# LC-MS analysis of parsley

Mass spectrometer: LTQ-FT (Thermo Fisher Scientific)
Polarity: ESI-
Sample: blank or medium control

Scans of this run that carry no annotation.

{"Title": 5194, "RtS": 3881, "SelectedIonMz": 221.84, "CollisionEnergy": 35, "ions": [[177.70, 15], [179.20, 4], [184.01, 5], [189.07, 7], [203.80, 100], [205.06, 27], [206.21, 5]]}

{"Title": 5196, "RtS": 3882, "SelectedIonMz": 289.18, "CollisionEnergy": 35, "ions": [[271.18, 100]]}

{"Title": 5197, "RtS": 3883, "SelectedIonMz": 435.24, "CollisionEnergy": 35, "ions": [[131.23, 12], [212.99, 23], [257.18, 7], [259.50, 17], [277.65, 13], [286.76, 31], [289.07, 14], [321.39, 51], [322.13, 18], [335.33, 35], [339.26, 46], [355.51, 16], [361.44, 11], [371.21, 40], [373.33, 8], [383.59, 13], [387.68, 32], [389.11, 100], [389.88, 48], [395.30, 12], [397.26, 23], [399.16, 80], [400.04, 51], [417.06, 83], [417.95, 70], [420.26, 14], [423.43, 24], [426.48, 9]]}

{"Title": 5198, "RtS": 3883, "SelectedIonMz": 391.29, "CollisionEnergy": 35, "ions": [[298.99, 5], [319.25, 4], [327.34, 22], [345.20, 100], [346.28, 5], [348.16, 5], [355.33, 6], [373.29, 42]]}

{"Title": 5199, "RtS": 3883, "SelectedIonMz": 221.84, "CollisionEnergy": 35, "ions": [[177.01, 6], [177.93, 5], [203.88, 100], [222.08, 4]]}

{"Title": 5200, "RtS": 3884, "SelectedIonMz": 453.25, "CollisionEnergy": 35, "ions": [[200.84, 6], [407.33, 100], [417.26, 6], [435.16, 15], [444.55, 5]]}

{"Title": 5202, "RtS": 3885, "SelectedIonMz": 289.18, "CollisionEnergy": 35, "ions": [[271.17, 100]]}

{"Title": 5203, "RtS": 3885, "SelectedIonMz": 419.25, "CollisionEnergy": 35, "ions": [[267.16, 4], [355.37, 49], [373.25, 100], [375.36, 6], [383.38, 8], [402.05, 10]]}

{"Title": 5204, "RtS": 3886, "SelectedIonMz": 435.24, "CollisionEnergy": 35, "ions": [[223.24, 9], [225.53, 5], [253.62, 13], [259.14, 22], [287.14, 17], [295.47, 11], [305.23, 14], [321.46, 7], [332.30, 20], [335.29, 9], [337.84, 14], [339.02, 35], [343.42, 7], [345.73, 6], [353.58, 9], [367.11, 6], [369.01, 4], [371.15, 23], [379.95, 8], [389.21, 100], [391.29, 24], [392.89, 6], [399.05, 45], [416.26, 13], [417.45, 49]]}

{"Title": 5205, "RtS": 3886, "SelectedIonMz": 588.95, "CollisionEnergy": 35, "ions": [[371.27, 4], [481.15, 100], [527.15, 7], [543.26, 5], [570.63, 7]]}

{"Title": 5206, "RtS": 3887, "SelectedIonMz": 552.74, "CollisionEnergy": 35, "ions": [[201.82, 4], [203.93, 14], [221.95, 54], [222.92, 6], [455.16, 8], [456.37, 100], [457.29, 10], [480.12, 5], [506.60, 7], [514.16, 18], [515.96, 19], [516.60, 6], [534.75, 19], [543.64, 7], [552.92, 5]]}

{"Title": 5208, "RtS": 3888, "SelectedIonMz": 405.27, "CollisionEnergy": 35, "ions": [[341.32, 31], [359.29, 100], [387.16, 6]]}

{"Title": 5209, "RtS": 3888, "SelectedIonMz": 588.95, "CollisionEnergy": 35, "ions": [[267.13, 5], [281.05, 7], [327.97, 5], [481.06, 100], [519.78, 4], [542.48, 12], [543.47, 11], [552.25, 6], [571.01, 6], [588.79, 6]]}

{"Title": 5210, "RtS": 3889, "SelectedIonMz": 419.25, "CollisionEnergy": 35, "ions": [[327.39, 9], [337.40, 10], [355.27, 73], [373.26, 100], [374.09, 7], [375.10, 7], [390.94, 6], [400.98, 16]]}

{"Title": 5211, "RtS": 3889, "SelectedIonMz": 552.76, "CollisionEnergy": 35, "ions": [[204.03, 9], [221.89, 59], [439.76, 5], [453.76, 6], [455.19, 17], [456.27, 100], [457.40, 10], [478.44, 6], [485.65, 4], [490.06, 4], [506.35, 16], [514.14, 14], [516.06, 17], [516.75, 9], [517.49, 5], [535.19, 14]]}

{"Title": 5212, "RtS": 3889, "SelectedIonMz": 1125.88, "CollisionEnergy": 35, "ions": [[1094.63, 100]]}

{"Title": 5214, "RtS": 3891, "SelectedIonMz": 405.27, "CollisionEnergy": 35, "ions": [[341.35, 16], [359.34, 100], [370.13, 5], [387.24, 6]]}

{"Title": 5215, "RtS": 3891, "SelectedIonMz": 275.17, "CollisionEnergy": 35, "ions": [[257.15, 100]]}

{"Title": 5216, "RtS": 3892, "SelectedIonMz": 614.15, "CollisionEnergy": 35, "ions": [[239.36, 8], [282.03, 11], [331.30, 23], [347.43, 8], [421.58, 10], [502.05, 10], [517.48, 15], [518.69, 12], [546.21, 20], [546.86, 13], [550.47, 6], [567.97, 100], [578.32, 8], [585.18, 57], [586.65, 8], [588.78, 13], [595.64, 70], [613.82, 15]]}

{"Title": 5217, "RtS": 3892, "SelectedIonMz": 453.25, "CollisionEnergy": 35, "ions": [[200.87, 11], [407.45, 100], [435.17, 12]]}

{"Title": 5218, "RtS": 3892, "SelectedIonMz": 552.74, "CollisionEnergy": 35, "ions": [[203.93, 17], [220.78, 12], [221.93, 68], [321.23, 4], [327.02, 6], [348.22, 7], [454.40, 9], [455.56, 12], [456.27, 100], [457.13, 17], [463.11, 6], [473.29, 6], [480.59, 5], [489.03, 10], [506.51, 16], [508.32, 12], [509.34, 5], [514.38, 21], [515.60, 22], [516.33, 31], [525.86, 16], [530.35, 4], [532.51, 5], [534.22, 7], [534.99, 16], [546.57, 4], [552.97, 17]]}

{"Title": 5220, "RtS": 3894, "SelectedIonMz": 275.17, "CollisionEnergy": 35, "ions": [[257.19, 100]]}

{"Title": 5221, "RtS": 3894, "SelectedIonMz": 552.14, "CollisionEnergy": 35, "ions": [[203.94, 13], [220.05, 4], [221.87, 48], [412.82, 4], [454.27, 11], [456.23, 100], [506.11, 17], [507.53, 6], [514.40, 7], [515.72, 10], [516.34, 15], [534.22, 11], [542.73, 10]]}

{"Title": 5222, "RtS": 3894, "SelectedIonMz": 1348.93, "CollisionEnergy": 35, "ions": [[1330.36, 100]]}

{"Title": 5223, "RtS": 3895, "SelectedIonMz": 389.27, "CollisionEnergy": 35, "ions": [[257.09, 5], [259.18, 4], [275.24, 13], [281.12, 6], [307.35, 5], [321.07, 7], [327.48, 6], [331.15, 8], [343.12, 56], [344.63, 6], [345.49, 8], [346.15, 11], [353.26, 11], [360.78, 4], [371.33, 100], [372.31, 36]]}

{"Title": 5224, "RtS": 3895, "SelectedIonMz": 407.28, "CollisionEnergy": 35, "ions": [[259.21, 5], [292.96, 7], [310.93, 100], [311.95, 12], [338.57, 5], [343.34, 28], [361.19, 63], [363.27, 5], [388.76, 17], [389.55, 61]]}

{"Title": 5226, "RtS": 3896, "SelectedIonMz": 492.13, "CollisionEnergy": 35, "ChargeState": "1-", "ions": [[407.03, 7], [445.46, 28], [446.39, 8], [454.34, 46], [455.30, 30], [456.34, 100], [473.67, 5]]}

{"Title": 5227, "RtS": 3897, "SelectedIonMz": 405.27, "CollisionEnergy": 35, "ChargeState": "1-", "ions": [[292.99, 14], [311.01, 100], [312.01, 11], [329.39, 5], [343.33, 14], [361.25, 39], [389.20, 64]]}

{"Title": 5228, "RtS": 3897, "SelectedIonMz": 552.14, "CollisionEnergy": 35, "ions": [[203.93, 19], [221.93, 67], [295.98, 8], [454.63, 8], [456.35, 100], [505.76, 9], [506.40, 8], [508.69, 4], [514.32, 22], [516.28, 7], [534.87, 16]]}

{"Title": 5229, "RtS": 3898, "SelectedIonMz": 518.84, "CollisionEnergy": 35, "ions": [[240.05, 5], [323.23, 6], [351.03, 5], [387.31, 5], [423.22, 17], [426.13, 7], [430.31, 5], [446.14, 10], [447.20, 8], [455.30, 15], [456.36, 39], [472.41, 7], [474.29, 19], [482.08, 100], [483.21, 31], [488.79, 9], [500.11, 7], [501.10, 15]]}

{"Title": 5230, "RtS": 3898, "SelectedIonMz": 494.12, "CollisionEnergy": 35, "ions": [[250.96, 5], [356.96, 5], [398.17, 5], [409.14, 5], [439.04, 4], [447.53, 14], [455.43, 43], [456.29, 100], [457.50, 76], [458.34, 79], [475.68, 23], [476.34, 7], [484.76, 7]]}

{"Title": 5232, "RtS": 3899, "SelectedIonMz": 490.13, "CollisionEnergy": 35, "ions": [[444.26, 6], [454.28, 100]]}

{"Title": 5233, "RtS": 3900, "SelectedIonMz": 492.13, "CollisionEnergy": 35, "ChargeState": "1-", "ions": [[406.91, 6], [445.39, 25], [446.55, 7], [453.64, 9], [454.27, 49], [455.48, 37], [456.27, 100], [474.28, 5]]}

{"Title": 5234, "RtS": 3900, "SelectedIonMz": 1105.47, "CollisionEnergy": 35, "ions": [[459.47, 10], [816.77, 19], [1030.52, 54], [1086.43, 30], [1087.14, 100]]}

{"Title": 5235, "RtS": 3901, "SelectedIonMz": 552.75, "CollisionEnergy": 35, "ions": [[203.88, 19], [219.97, 4], [221.32, 13], [221.92, 58], [245.77, 10], [284.11, 4], [456.38, 100], [457.40, 12], [461.45, 7], [484.61, 7], [489.54, 6], [491.40, 6], [506.78, 20], [509.74, 14], [514.31, 17], [515.46, 7], [516.35, 32], [517.30, 13], [534.30, 5], [535.22, 9], [535.86, 8], [543.98, 13]]}

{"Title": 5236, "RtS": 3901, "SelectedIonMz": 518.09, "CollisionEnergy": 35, "ions": [[223.01, 5], [413.36, 6], [446.26, 7], [455.34, 14], [472.14, 6], [480.35, 7], [482.28, 100], [486.11, 6], [499.18, 7], [500.19, 6]]}

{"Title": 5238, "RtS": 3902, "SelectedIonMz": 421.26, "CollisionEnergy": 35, "ions": [[187.23, 5], [325.45, 38], [339.34, 28], [341.52, 6], [343.22, 9], [347.23, 6], [352.59, 5], [353.23, 13], [357.50, 57], [363.12, 15], [375.18, 100], [377.42, 10], [385.18, 15], [386.36, 13], [402.70, 10], [403.48, 13], [420.93, 6]]}

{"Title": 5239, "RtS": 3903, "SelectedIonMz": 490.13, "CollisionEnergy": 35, "ions": [[452.28, 5], [453.64, 15], [454.26, 100]]}

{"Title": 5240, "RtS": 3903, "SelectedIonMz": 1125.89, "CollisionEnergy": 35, "ions": [[1087.77, 100]]}

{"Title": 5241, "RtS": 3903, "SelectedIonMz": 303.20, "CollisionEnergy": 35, "ions": [[285.23, 100], [287.31, 5]]}

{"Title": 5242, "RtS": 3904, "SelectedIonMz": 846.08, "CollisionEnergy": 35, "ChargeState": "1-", "ions": [[515.15, 32], [716.05, 81], [729.66, 54], [749.77, 100], [754.39, 19], [755.62, 8], [781.29, 11], [799.39, 29], [801.73, 18], [804.53, 48], [807.42, 30], [810.17, 31], [827.94, 24], [831.22, 12]]}

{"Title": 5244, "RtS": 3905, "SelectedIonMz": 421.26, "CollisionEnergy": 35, "ions": [[128.96, 5], [154.72, 6], [245.33, 6], [270.98, 8], [273.04, 5], [275.54, 4], [293.34, 11], [314.46, 10], [319.17, 5], [321.13, 6], [325.35, 32], [338.14, 5], [339.39, 26], [357.43, 100], [361.20, 6], [363.18, 12], [374.68, 5], [375.29, 64], [385.14, 19], [386.13, 10], [397.45, 11], [403.06, 32], [412.42, 5], [413.25, 8], [416.41, 6]]}

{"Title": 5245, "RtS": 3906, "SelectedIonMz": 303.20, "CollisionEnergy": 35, "ions": [[285.21, 100]]}

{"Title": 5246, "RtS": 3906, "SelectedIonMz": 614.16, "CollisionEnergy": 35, "ions": [[279.87, 28], [418.94, 29], [428.15, 18], [431.11, 34], [469.24, 10], [484.38, 57], [507.19, 29], [516.26, 10], [517.68, 46], [542.04, 18], [551.61, 40], [557.94, 49], [568.29, 16], [569.39, 100], [570.82, 79], [576.33, 30], [586.27, 11], [592.57, 12], [595.28, 26], [595.94, 25]]}

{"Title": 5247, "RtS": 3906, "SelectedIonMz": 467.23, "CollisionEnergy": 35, "ions": [[198.79, 32], [216.64, 25], [219.75, 19], [221.80, 13], [227.23, 15], [267.38, 10], [361.29, 17], [370.92, 66], [375.30, 20], [385.62, 56], [398.26, 6], [398.96, 36], [403.19, 36], [404.02, 10], [407.06, 78], [413.13, 24], [420.72, 95], [421.64, 63], [422.29, 27], [423.35, 43], [424.11, 4], [431.24, 66], [439.49, 48], [445.02, 24], [448.96, 48], [449.57, 100], [450.72, 15], [452.44, 44]]}

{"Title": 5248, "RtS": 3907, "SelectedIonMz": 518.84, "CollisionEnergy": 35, "ions": [[351.63, 7], [373.29, 8], [374.20, 6], [389.30, 5], [414.89, 8], [423.25, 5], [427.17, 12], [430.11, 12], [443.42, 7], [446.27, 6], [447.20, 9], [448.30, 11], [455.26, 32], [456.24, 32], [472.51, 29], [473.37, 24], [474.29, 12], [476.05, 10], [480.25, 16], [482.23, 100], [483.33, 53], [490.96, 6], [495.21, 12], [499.34, 11], [500.97, 24], [503.67, 10]]}

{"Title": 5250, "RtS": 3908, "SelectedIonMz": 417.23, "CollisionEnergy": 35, "ions": [[198.97, 6], [257.18, 7], [327.49, 11], [335.57, 7], [353.25, 87], [371.16, 100], [373.21, 7], [374.05, 9], [379.12, 15], [380.49, 10], [381.24, 13], [390.13, 5], [399.14, 15]]}

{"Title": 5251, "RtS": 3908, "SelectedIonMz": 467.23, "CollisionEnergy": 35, "ions": [[209.01, 14], [221.90, 7], [305.41, 8], [320.15, 10], [320.98, 18], [332.60, 10], [334.98, 5], [345.28, 15], [361.52, 11], [372.23, 14], [374.19, 8], [375.46, 7], [376.99, 6], [393.19, 18], [398.87, 8], [403.23, 8], [407.15, 8], [413.27, 12], [416.93, 7], [421.17, 100], [423.00, 12], [430.03, 6], [431.55, 24], [432.42, 11], [448.98, 66], [450.12, 48], [457.48, 30], [466.85, 14]]}

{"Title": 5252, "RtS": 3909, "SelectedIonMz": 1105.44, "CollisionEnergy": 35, "ions": [[913.46, 15], [974.74, 100], [1077.05, 10], [1082.52, 47], [1085.79, 15]]}

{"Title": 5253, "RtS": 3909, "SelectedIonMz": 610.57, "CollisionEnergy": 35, "ions": [[207.07, 7], [343.11, 32], [348.99, 20], [393.94, 14], [424.09, 42], [463.59, 20], [474.26, 23], [512.87, 23], [514.16, 97], [524.58, 28], [525.93, 15], [534.53, 49], [542.78, 6], [552.68, 40], [563.05, 28], [564.06, 34], [564.85, 12], [566.35, 54], [567.06, 55], [573.76, 9], [587.12, 100], [590.25, 39], [592.08, 45], [592.90, 43]]}

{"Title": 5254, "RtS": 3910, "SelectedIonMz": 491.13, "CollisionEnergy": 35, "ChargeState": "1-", "ions": [[445.27, 23], [454.23, 100], [455.27, 57], [472.93, 7]]}
